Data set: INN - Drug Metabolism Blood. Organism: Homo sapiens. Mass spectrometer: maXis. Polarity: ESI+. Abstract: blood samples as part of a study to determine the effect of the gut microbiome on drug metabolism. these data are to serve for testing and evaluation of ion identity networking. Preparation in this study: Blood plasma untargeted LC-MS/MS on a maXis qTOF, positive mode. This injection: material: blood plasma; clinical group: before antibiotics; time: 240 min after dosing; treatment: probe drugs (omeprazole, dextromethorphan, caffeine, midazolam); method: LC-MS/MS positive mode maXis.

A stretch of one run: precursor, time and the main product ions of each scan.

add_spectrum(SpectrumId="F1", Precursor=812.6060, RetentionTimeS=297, masses=np.array([146.986,184.075,185.079,506.949,808.584,809.581,810.600]), heights=np.array([67,999,60,51,95,55,59]))

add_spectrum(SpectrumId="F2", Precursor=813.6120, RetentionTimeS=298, masses=np.array([184.075,185.078,813.616]), heights=np.array([999,133,156]))

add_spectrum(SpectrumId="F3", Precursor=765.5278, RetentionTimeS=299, masses=np.array([114.964,172.057,184.076,205.144,229.164,355.284,436.728,439.264,440.767,447.271,578.379,623.502,624.514,625.507,676.076,724.006,761.597,762.595]), heights=np.array([48,57,435,48,74,85,50,57,52,55,50,999,274,93,66,59,88,71]))

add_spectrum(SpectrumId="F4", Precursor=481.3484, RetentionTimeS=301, masses=np.array([115.038,149.127,200.997,211.172,272.212,273.228,285.189,291.232,317.218,340.250,403.358,419.360,420.348,424.354,431.351,460.164,465.354,481.347]), heights=np.array([90,127,114,121,158,107,134,97,90,101,97,124,104,101,228,144,114,999]))

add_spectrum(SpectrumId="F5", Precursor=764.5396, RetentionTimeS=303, masses=np.array([106.967,144.094,182.783,184.074,185.083,186.082,344.876,437.284,437.330,476.954,507.356,623.437,623.507,624.509,677.945,760.582,761.586,762.598]), heights=np.array([52,48,48,999,154,46,57,43,47,43,48,44,460,460,44,249,320,131]))

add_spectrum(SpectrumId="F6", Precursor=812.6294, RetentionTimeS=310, masses=np.array([184.075,185.078,808.588,812.618]), heights=np.array([999,52,50,237]))

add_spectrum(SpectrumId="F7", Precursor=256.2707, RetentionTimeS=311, masses=np.array([81.064,88.075,97.064,123.120,159.979,169.978,174.109,181.160,183.931,202.866,217.892,221.150,221.223,229.013,233.136,233.902,239.234,253.914]), heights=np.array([468,468,480,455,480,367,405,304,329,455,316,544,304,405,354,999,430,379]))

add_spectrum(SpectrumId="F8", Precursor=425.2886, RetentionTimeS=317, masses=np.array([153.021,221.114,223.069,251.062,275.204,285.797,287.962,303.232,333.239,360.187,369.315,381.344,387.313,390.825,406.338,409.282,423.231,425.292]), heights=np.array([165,82,72,90,80,120,72,72,77,75,85,97,112,82,85,102,82,999]))

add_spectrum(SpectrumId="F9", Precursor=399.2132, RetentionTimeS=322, masses=np.array([156.990,170.057,176.014,190.165,194.981,219.014,237.108,267.138,269.256,293.796,300.144,354.835,361.322,379.325,381.312,382.357,397.315,399.213]), heights=np.array([122,95,107,86,110,101,143,83,164,86,110,101,77,83,89,74,181,999]))

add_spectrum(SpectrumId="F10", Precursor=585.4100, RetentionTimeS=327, masses=np.array([361.234,362.236,363.237,583.260,583.397,585.412]), heights=np.array([999,242,42,123,94,872]))

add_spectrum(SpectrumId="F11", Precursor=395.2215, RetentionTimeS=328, masses=np.array([158.999,170.998,172.998,174.017,184.988,187.023,189.013,203.050,313.171,331.175,332.182,333.173,349.189,354.204,367.200,368.200,369.197,372.204]), heights=np.array([201,269,289,217,308,253,234,201,911,532,211,415,999,201,765,276,425,321]))

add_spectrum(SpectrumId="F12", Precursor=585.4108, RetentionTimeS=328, masses=np.array([261.103,269.151,281.243,300.143,300.837,331.846,361.236,362.239,395.160,468.283,503.290,525.665,582.515,582.540,583.266,583.375,583.412,585.415]), heights=np.array([81,191,97,138,87,94,999,122,92,101,85,92,81,94,108,83,81,921]))
